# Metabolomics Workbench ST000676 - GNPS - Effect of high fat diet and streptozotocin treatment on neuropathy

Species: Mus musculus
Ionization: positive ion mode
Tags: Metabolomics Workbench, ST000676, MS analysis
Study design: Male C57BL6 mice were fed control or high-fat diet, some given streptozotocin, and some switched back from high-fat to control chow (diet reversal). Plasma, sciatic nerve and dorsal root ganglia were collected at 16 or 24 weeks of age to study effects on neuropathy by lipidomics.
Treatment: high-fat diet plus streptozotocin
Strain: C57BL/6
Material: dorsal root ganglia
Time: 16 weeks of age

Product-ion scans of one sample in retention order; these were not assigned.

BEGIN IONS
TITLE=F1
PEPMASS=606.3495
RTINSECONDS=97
103.022 2
117.073 1
145.068 3
147.048 18
161.100 1
189.094 2
191.074 8
221.085 3
233.121 1
235.100 3
265.111 1
277.147 1
279.126 2
309.137 1
323.153 1
367.179 2
409.226 24
571.315 5
589.326 1
604.415 1
606.352 100
END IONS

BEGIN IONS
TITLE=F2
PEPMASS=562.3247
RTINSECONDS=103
103.022 3
117.072 1
145.068 7
147.048 21
161.099 2
189.093 7
191.073 5
221.084 4
233.122 2
235.100 5
265.111 2
277.147 2
279.127 1
309.136 2
321.172 1
323.153 1
365.199 38
455.252 1
527.288 9
545.299 2
562.325 100
END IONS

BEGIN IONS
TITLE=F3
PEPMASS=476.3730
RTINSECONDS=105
85.029 1
103.021 1
147.049 1
149.047 1
189.094 3
190.095 1
191.092 2
277.146 4
278.147 2
279.148 3
313.275 3
363.163 1
364.169 2
369.193 1
415.226 2
433.233 10
441.322 2
459.235 1
459.295 1
476.371 100
END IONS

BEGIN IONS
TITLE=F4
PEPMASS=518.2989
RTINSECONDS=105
103.021 3
104.106 1
117.072 1
145.068 17
147.047 11
161.098 2
189.094 8
191.073 5
221.084 4
233.119 10
235.100 1
265.110 2
277.145 1
309.136 1
313.273 1
321.173 49
411.217 2
457.204 1
459.247 13
483.260 14
501.270 2
518.302 100
END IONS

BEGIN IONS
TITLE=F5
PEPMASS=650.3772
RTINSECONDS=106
103.022 1
145.068 2
147.047 13
161.098 1
189.094 2
191.072 6
221.084 3
235.099 3
265.114 1
279.125 1
411.204 2
453.251 17
615.341 3
633.336 1
648.302 1
650.376 100
END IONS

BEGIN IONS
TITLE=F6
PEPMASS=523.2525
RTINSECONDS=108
86.098 3
104.108 14
105.112 3
125.000 4
184.073 77
185.076 19
340.296 4
504.343 4
505.346 43
523.252 100
END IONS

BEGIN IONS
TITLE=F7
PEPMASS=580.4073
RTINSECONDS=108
184.074 11
301.140 5
302.147 5
504.341 7
522.356 100
580.401 20
END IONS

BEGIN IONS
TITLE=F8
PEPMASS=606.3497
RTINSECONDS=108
103.022 1
117.075 1
145.068 2
147.047 15
161.099 1
184.071 1
189.095 2
191.073 7
221.084 3
233.121 1
235.100 3
265.113 1
279.128 2
309.140 1
367.180 2
409.225 20
499.274 1
548.368 1
571.312 4
589.340 1
604.432 1
606.352 100
END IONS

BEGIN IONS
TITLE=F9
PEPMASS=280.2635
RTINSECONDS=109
121.029 5
122.032 4
149.023 100
150.026 97
205.085 7
206.089 18
280.267 4
END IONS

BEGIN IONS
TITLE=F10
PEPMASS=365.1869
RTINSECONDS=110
59.061 2
81.069 2
135.083 9
149.031 2
163.106 2
163.120 1
201.132 4
205.079 1
255.135 3
279.156 2
282.134 1
305.221 7
305.231 2
305.250 9
320.291 2
347.289 1
348.243 3
365.187 100
END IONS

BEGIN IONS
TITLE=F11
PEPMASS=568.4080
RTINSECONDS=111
184.073 27
492.342 4
510.353 100
568.406 18
END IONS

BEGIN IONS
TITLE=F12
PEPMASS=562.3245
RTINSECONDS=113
103.021 1
117.071 1
145.067 4
147.047 14
161.097 1
189.095 4
191.071 3
205.123 1
221.084 7
233.123 1
235.100 4
265.111 2
277.138 1
277.153 1
309.140 1
321.172 1
323.155 2
353.163 1
365.198 25
455.244 1
527.287 6
562.324 100
END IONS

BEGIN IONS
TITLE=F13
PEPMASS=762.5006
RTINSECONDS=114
125.097 2
171.096 1
227.128 9
229.138 2
381.228 3
383.239 3
397.228 13
399.245 7
415.229 20
540.314 4
551.297 5
551.340 2
567.300 8
567.347 2
569.329 8
569.354 2
577.507 2
585.324 5
585.357 5
745.466 2
760.110 2
762.494 100
END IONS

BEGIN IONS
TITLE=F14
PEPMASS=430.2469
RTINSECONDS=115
89.063 3
103.022 4
133.083 2
145.070 7
147.047 13
189.095 6
191.076 7
221.084 5
233.120 100
323.168 54
430.246 51
END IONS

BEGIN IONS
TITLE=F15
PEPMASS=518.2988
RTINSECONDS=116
103.020 2
145.068 10
147.047 8
161.099 1
189.094 6
191.075 3
221.084 7
233.121 5
265.106 1
277.147 1
279.125 2
309.136 2
313.293 1
321.173 32
381.292 1
411.225 3
457.204 2
459.226 2
459.249 4
483.266 10
501.279 2
518.299 100
END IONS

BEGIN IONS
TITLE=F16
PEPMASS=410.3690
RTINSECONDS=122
59.063 23
88.112 1
116.049 4
132.142 5
135.114 1
172.976 2
186.987 1
206.969 5
215.009 1
229.043 2
300.109 2
307.190 3
336.250 2
352.312 4
369.196 3
369.209 9
369.223 4
377.067 2
392.224 2
392.366 4
393.325 3
410.372 100
END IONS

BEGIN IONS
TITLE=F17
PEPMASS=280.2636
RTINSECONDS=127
81.071 2
95.086 2
121.029 5
122.032 4
149.023 100
150.027 100
205.086 7
206.089 18
245.226 8
263.237 13
280.263 28
END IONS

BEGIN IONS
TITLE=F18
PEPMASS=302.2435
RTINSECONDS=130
59.063 2
60.045 2
67.061 2
69.076 2
149.063 3
165.161 2
240.270 2
242.245 3
254.282 9
257.265 3
266.287 2
267.173 3
267.203 4
267.270 11
284.199 2
284.270 2
284.296 31
285.183 2
285.215 2
285.247 7
285.279 9
302.246 100
END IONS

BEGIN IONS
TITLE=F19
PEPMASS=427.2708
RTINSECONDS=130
59.065 1
60.086 1
85.029 4
86.031 1
105.030 2
111.121 1
265.257 2
284.267 1
293.176 1
341.128 1
367.190 2
368.296 4
383.193 3
392.341 1
392.355 1
409.249 3
409.320 2
410.371 4
427.273 100
END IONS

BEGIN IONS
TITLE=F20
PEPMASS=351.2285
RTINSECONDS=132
57.075 1
86.106 1
89.063 4
123.118 1
127.074 6
127.084 1
151.095 9
152.102 6
152.110 1
197.138 2
201.125 4
239.176 1
239.198 6
309.289 2
310.169 2
334.308 6
351.230 100
END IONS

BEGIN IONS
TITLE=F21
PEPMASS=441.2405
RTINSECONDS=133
59.062 3
59.069 3
180.976 1
280.217 2
280.231 2
284.229 3
295.186 2
299.191 6
340.264 6
381.185 2
381.208 3
383.313 5
400.290 4
406.330 2
424.255 3
441.244 100
END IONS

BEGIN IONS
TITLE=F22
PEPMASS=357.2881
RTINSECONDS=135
59.062 13
122.104 15
123.039 15
175.148 13
240.234 37
245.229 16
247.228 24
263.220 17
263.239 17
264.235 22
265.105 39
265.240 100
282.273 29
284.241 34
295.191 47
296.201 29
297.194 98
322.281 37
339.279 96
339.340 63
340.268 50
340.300 13
END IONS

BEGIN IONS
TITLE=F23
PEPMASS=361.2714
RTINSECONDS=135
91.056 13
92.059 6
99.063 8
105.035 7
164.077 5
268.292 7
268.300 10
268.307 7
269.303 57
279.216 9
287.254 35
301.133 7
301.211 100
343.282 9
344.158 6
END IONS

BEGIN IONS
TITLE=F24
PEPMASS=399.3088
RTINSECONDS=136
59.065 1
199.065 1
279.216 3
296.197 1
298.201 1
299.156 1
310.288 3
322.291 1
325.216 1
339.228 1
357.266 1
364.328 1
381.279 1
381.322 1
381.357 1
382.298 1
399.303 100
END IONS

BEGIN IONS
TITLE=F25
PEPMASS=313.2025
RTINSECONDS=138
59.064 3
91.056 75
95.089 3
121.030 6
149.024 100
173.131 3
205.089 29
215.174 3
221.227 4
239.073 6
281.239 4
295.195 66
295.249 8
295.286 2
295.328 3
296.285 4
END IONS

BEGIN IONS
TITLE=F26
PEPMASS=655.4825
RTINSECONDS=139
184.083 2
301.141 56
301.214 42
377.191 2
377.267 94
399.236 4
399.257 4
483.363 2
595.489 3
597.458 4
637.495 7
655.481 100
END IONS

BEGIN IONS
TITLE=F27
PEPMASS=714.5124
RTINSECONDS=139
227.129 6
381.219 2
383.236 2
399.239 13
489.356 3
491.369 8
507.347 4
507.378 5
509.376 4
509.402 4
525.389 3
537.343 5
553.339 3
638.481 6
656.466 15
661.463 16
679.443 3
679.482 11
697.380 3
697.436 2
697.473 3
714.517 100
END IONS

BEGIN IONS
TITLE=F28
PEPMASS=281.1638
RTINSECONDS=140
57.072 2
121.027 3
122.031 3
123.036 4
149.023 64
150.026 85
151.028 100
203.052 2
205.088 7
206.088 10
207.091 20
263.227 4
281.163 28
END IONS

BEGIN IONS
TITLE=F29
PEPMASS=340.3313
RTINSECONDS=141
59.063 53
69.072 2
71.053 2
88.110 2
102.089 4
109.101 4
123.122 3
239.166 3
282.279 73
305.281 4
312.342 9
313.322 3
322.207 2
322.303 9
323.214 5
323.283 13
340.333 100
END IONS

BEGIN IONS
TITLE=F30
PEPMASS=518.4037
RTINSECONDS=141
125.094 5
159.067 15
171.100 13
227.126 32
240.136 4
245.138 46
313.272 80
355.277 3
381.273 3
381.298 41
423.316 3
441.325 10
441.346 6
459.213 12
459.239 15
483.371 100
501.351 13
501.375 25
END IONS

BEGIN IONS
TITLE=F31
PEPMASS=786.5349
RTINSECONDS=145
184.075 3
184.136 2
212.165 1
411.304 3
438.270 1
456.297 3
504.297 3
546.343 2
563.360 2
581.358 2
610.387 3
626.385 3
627.395 1
628.407 17
644.390 1
644.408 2
726.403 2
726.501 3
728.432 4
728.510 3
768.478 2
786.533 100
END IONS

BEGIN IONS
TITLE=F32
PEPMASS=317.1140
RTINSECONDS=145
69.074 2
149.063 2
187.130 1
196.913 2
256.258 7
256.966 3
257.265 12
257.283 2
282.237 1
299.257 1
300.277 3
317.115 100
END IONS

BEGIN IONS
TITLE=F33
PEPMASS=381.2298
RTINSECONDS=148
289.253 3
321.210 100
322.213 2
339.222 3
381.233 13
END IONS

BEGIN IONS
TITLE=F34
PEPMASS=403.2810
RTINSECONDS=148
321.209 14
343.205 3
362.232 1
403.283 100
END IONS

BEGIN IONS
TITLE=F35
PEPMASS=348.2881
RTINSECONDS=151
55.058 1
57.072 1
71.086 1
83.086 1
85.102 1
95.089 1
97.104 1
109.099 1
221.224 1
239.236 7
257.246 2
313.275 31
330.997 2
331.282 17
348.286 100
END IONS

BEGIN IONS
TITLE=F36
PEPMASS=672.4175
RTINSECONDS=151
59.063 8
397.222 7
399.204 19
403.282 30
403.292 21
467.367 14
467.391 7
483.388 31
484.394 12
489.353 45
489.375 12
613.347 100
619.448 8
636.462 14
637.422 21
637.455 33
637.477 14
654.470 27
654.493 10
655.451 8
655.487 29
655.521 8
END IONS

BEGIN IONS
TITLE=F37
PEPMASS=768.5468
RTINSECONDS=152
70.066 2
132.137 7
184.074 10
270.279 9
438.209 2
485.202 3
526.277 3
609.349 13
610.364 3
650.435 100
692.500 3
692.518 10
708.432 17
708.458 22
708.505 8
708.555 6
710.515 72
710.556 13
722.490 6
725.525 6
730.687 5
END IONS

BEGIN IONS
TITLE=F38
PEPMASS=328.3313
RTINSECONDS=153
59.063 91
270.278 12
280.304 3
293.291 4
310.312 22
311.178 2
311.294 15
328.334 100
END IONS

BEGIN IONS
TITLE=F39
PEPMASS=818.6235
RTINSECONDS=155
133.087 1
309.189 1
441.265 1
549.369 2
581.449 1
633.576 5
633.617 1
700.444 1
730.502 1
731.529 1
801.588 12
818.620 100
END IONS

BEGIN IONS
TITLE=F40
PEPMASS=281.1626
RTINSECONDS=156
121.029 3
122.031 4
123.035 3
149.024 52
150.027 82
151.028 100
205.087 3
206.091 5
207.097 16
251.734 3
281.165 20
END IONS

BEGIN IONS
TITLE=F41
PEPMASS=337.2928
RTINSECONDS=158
59.063 68
201.050 2
279.088 1
279.100 2
319.256 6
337.293 100
END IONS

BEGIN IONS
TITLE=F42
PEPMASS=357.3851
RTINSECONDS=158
83.086 3
88.113 100
95.090 3
270.278 23
339.293 11
339.344 13
339.384 38
340.257 4
340.285 5
340.326 13
END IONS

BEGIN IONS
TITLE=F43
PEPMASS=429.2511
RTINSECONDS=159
59.062 3
59.066 2
85.030 6
88.112 4
112.991 2
132.141 3
280.297 3
295.195 91
309.202 3
311.297 2
342.344 4
369.221 9
369.261 2
369.296 3
370.301 8
371.358 2
412.265 4
429.255 100
END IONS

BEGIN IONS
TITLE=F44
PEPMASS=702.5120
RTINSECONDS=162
171.102 2
184.074 2
227.128 3
241.139 2
255.151 2
255.163 4
372.192 1
411.236 21
429.247 9
469.338 7
469.363 8
483.360 10
497.363 3
497.386 10
511.393 19
644.453 4
644.490 2
649.452 2
661.296 22
667.486 66
685.487 21
702.509 100
END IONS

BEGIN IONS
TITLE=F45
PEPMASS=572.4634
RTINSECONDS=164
59.062 5
113.060 3
184.132 5
202.153 2
294.323 4
303.143 5
313.266 2
358.201 1
383.232 3
400.329 2
425.317 10
454.213 2
496.394 7
496.408 18
496.437 2
512.152 3
512.227 3
513.287 2
513.307 1
514.408 54
570.618 2
572.468 100
END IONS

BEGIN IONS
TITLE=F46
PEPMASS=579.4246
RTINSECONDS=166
89.061 3
133.085 4
177.111 3
301.140 72
313.315 2
357.337 2
450.273 1
458.787 3
548.873 1
570.914 24
579.423 100
END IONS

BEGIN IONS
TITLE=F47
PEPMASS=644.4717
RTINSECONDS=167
109.102 1
125.096 1
155.109 1
171.100 2
227.129 9
363.306 2
365.210 1
371.196 1
381.219 2
381.233 6
399.237 17
399.265 1
427.292 2
439.341 22
455.343 21
459.272 1
469.360 2
563.426 1
584.219 1
609.441 33
627.451 6
644.474 100
END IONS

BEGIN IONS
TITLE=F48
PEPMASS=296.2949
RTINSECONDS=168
121.029 3
149.023 100
205.085 15
278.280 2
279.158 18
296.294 87
END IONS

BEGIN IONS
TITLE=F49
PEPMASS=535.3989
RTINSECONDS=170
57.075 1
71.087 1
89.060 3
133.087 6
175.095 1
177.112 5
199.124 1
221.138 2
256.299 35
257.303 36
265.164 1
313.305 2
353.212 1
357.335 2
406.246 4
414.763 2
415.256 1
419.365 1
518.372 2
526.887 33
527.385 1
535.400 100
END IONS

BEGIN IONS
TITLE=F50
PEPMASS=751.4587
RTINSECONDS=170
349.231 1
368.137 2
393.226 3
421.210 4
437.202 4
452.238 8
480.238 2
493.235 3
521.280 3
536.340 2
549.306 4
563.321 3
564.325 4
565.331 3
565.353 3
593.332 18
609.317 12
637.322 3
691.418 5
691.455 2
705.449 10
751.460 100
END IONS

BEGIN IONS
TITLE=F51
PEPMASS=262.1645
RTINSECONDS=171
59.992 6
60.000 2
88.022 39
100.974 2
116.055 69
227.130 12
227.168 3
245.145 1
262.166 100
END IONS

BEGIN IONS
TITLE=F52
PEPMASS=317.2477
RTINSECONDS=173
57.076 3
59.063 1
69.071 2
83.082 1
83.090 1
88.110 2
98.978 3
121.030 18
149.060 36
149.099 3
175.114 1
187.117 5
191.108 1
235.055 5
256.958 9
256.971 22
259.203 8
282.160 11
282.249 14
300.276 1
317.251 100
END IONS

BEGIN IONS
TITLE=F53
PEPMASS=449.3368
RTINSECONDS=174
59.064 50
123.122 5
256.293 11
295.325 8
301.125 2
389.333 9
431.300 2
449.339 100
END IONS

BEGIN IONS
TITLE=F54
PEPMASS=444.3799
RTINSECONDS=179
59.064 34
88.115 2
185.111 1
256.296 1
257.295 2
311.291 11
377.339 3
395.302 4
427.376 7
427.395 3
444.382 100
END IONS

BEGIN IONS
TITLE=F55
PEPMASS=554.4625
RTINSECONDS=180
73.047 2
89.061 2
133.088 3
199.133 3
207.034 9
223.062 18
256.302 3
266.999 20
281.053 20
297.083 6
299.296 3
311.297 5
327.206 3
341.019 3
355.070 57
371.102 87
445.117 4
503.099 3
537.135 6
537.164 4
537.437 22
554.463 100
END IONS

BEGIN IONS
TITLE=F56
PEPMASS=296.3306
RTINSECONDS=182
121.029 3
149.023 100
205.086 19
279.159 22
296.331 39
END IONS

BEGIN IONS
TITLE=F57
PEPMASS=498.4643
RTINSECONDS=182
59.065 8
256.301 9
256.324 2
257.306 2
344.932 4
344.952 3
354.364 2
372.956 6
372.976 10
422.385 3
422.401 13
422.436 2
431.332 2
440.411 59
445.398 2
462.400 2
463.378 2
463.431 2
480.336 6
481.402 5
481.429 2
498.458 100
END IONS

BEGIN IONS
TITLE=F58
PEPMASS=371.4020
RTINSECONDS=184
59.063 15
83.086 3
88.114 67
111.046 3
129.055 3
241.178 3
266.999 5
268.257 5
271.324 4
281.050 4
284.291 14
311.038 3
311.167 2
311.297 2
312.302 10
353.278 3
353.357 2
353.397 19
354.303 2
354.340 10
355.067 5
371.404 100
END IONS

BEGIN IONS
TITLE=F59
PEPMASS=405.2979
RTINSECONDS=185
59.067 2
149.095 1
184.069 2
220.981 1
299.270 1
314.205 1
369.310 1
370.307 1
387.299 1
387.327 10
405.297 100
END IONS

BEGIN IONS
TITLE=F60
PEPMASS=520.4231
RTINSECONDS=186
242.284 47
309.279 100
503.286 3
503.309 3
503.392 28
520.418 81
END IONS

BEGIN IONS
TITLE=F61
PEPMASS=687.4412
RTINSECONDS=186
59.063 3
149.018 5
291.239 2
296.322 3
391.281 2
392.281 5
392.297 6
397.315 2
409.300 3
409.335 4
509.382 2
615.838 3
615.869 5
625.224 3
627.236 6
628.493 3
652.477 6
653.326 3
669.506 4
678.929 45
685.226 3
687.447 100
END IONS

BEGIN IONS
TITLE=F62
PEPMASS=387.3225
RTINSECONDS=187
55.057 4
59.064 12
69.074 2
123.117 6
149.078 5
157.058 2
162.139 7
173.126 15
175.110 10
255.116 2
284.289 6
301.139 11
310.284 9
327.083 21
327.222 5
387.328 100
END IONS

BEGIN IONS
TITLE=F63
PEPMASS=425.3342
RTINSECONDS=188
70.071 7
73.070 7
80.945 11
88.116 11
89.062 23
107.082 12
133.082 14
133.096 14
141.099 62
221.139 30
296.181 69
324.226 51
365.333 8
366.338 15
382.384 16
384.281 8
407.339 8
407.362 24
407.393 8
408.331 53
416.827 100
END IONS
